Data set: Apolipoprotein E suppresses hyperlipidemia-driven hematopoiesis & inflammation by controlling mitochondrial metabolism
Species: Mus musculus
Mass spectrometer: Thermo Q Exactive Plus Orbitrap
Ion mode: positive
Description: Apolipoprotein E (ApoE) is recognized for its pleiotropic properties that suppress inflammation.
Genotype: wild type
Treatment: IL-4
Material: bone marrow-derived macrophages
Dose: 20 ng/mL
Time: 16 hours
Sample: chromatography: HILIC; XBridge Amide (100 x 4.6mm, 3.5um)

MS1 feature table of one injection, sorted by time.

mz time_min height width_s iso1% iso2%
609.0563 7.89 1.8e5 53 41 -
713.0907 7.89 1.2e5 15 - -
131.1180 7.89 1.1e5 7 - -
715.0867 7.89 1.1e5 15 - -
713.1299 7.89 9.1e4 34 - -
76.0757 7.92 1.7e5 14 - -
447.0512 7.92 1.6e5 57 - -
345.0866 7.92 1.1e5 9 - -
122.0712 7.95 3.8e5 10 - -
139.0977 7.95 3.2e5 10 - -
140.0817 7.95 1.7e5 9 - -
163.0976 7.95 9.4e4 10 - -
505.0476 7.95 8.1e4 36 - -
148.0603 7.98 1.3e6 32 6 -
340.0468 7.98 7.8e5 62 - -
144.0477 7.98 2.7e5 20 - -
79.6724 7.98 2.2e5 60 - -
189.0869 7.98 1.8e5 32 - -
134.0446 7.98 8.5e4 27 - -
711.1321 7.98 8.0e4 36 - -
445.0545 8.01 2.1e5 63 - -
270.1546 8.01 2.0e5 14 - -
418.5530 8.01 1.3e5 57 - -
183.0764 8.01 8.5e4 27 - -
715.1128 8.01 7.4e4 34 - -
155.1178 8.04 1.7e5 7 - -
159.0916 8.04 1.1e5 18 - -
145.9791 8.06 7.4e4 22 - -
226.1282 8.09 1.3e6 7 - -
134.0269 8.09 1.3e6 10 14 -
147.0763 8.09 9.6e5 37 - -
198.0104 8.09 4.6e5 13 - -
202.1071 8.09 3.3e5 7 - -
137.0457 8.09 2.4e5 39 - -
184.0967 8.09 1.9e5 8 - -
211.9841 8.09 1.9e5 10 - -
103.9551 8.09 1.7e5 44 - -
194.0096 8.09 1.7e5 15 - -
114.0550 8.09 1.5e5 10 - -
156.9587 8.09 1.4e5 49 - -
196.0067 8.09 1.3e5 13 - -
217.0817 8.09 1.2e5 7 - -
142.0862 8.09 1.2e5 15 - -
188.0916 8.09 1.1e5 17 - -
154.0608 8.09 1.1e5 10 - -
155.0701 8.09 8.3e4 5 - -
739.9862 8.09 7.5e4 20 - -
120.9820 8.09 7.1e4 39 - -
258.0736 8.12 1.3e6 7 - -
186.0870 8.12 1.0e6 7 - -
231.0837 8.12 9.2e5 7 - -
136.0617 8.12 8.5e5 37 - -
122.0809 8.12 8.4e5 10 - -
309.1264 8.12 7.5e5 8 29 -
117.4904 8.12 5.9e5 10 - -
158.0810 8.12 5.8e5 37 - -
104.0528 8.12 5.8e5 12 - -
128.0705 8.12 4.7e5 57 - -
159.0763 8.12 4.3e5 22 - -
733.9948 8.12 4.1e5 17 - -
144.0654 8.12 3.8e5 40 - -
186.0579 8.12 3.6e5 10 - -
735.9916 8.12 3.4e5 13 - -
731.9975 8.12 3.4e5 18 - -
150.0520 8.12 3.3e5 10 - -
150.0645 8.12 3.3e5 8 - -
132.0654 8.12 3.1e5 15 - -
174.0760 8.12 3.0e5 32 - -
172.0967 8.12 3.0e5 10 - -
209.9871 8.12 2.8e5 10 - -
160.0967 8.12 2.7e5 12 - -
151.0578 8.12 2.7e5 10 - -
190.1072 8.12 2.5e5 12 - -
196.1179 8.12 2.5e5 5 - -
737.9894 8.12 2.3e5 13 - -
138.0549 8.12 2.2e5 10 - -
86.0600 8.12 2.2e5 15 - -
162.0758 8.12 2.1e5 15 - -
221.0918 8.12 1.9e5 8 - -
410.1373 8.12 1.9e5 8 - -
156.9837 8.12 1.8e5 10 - -
200.0075 8.12 1.6e5 12 - -
195.1224 8.12 1.5e5 12 - -
729.9999 8.12 1.5e5 19 - -
88.0756 8.12 1.5e5 17 - -
151.0964 8.12 1.4e5 18 - -
146.0269 8.12 1.4e5 42 - -
141.0655 8.12 1.3e5 15 - -
76.0393 8.12 1.3e5 49 - -
268.1039 8.12 1.3e5 37 - -
160.0423 8.12 1.2e5 8 - -
118.0511 8.12 1.1e5 8 - -
203.0814 8.12 1.1e5 34 - -
176.0917 8.12 1.1e5 12 - -
204.0866 8.12 1.1e5 10 - -
290.1959 8.12 1.1e5 7 - -
168.9605 8.12 1.0e5 10 - -
292.1750 8.12 1.0e5 7 - -
149.2056 8.12 1.0e5 7 - -
150.9182 8.12 9.4e4 7 - -
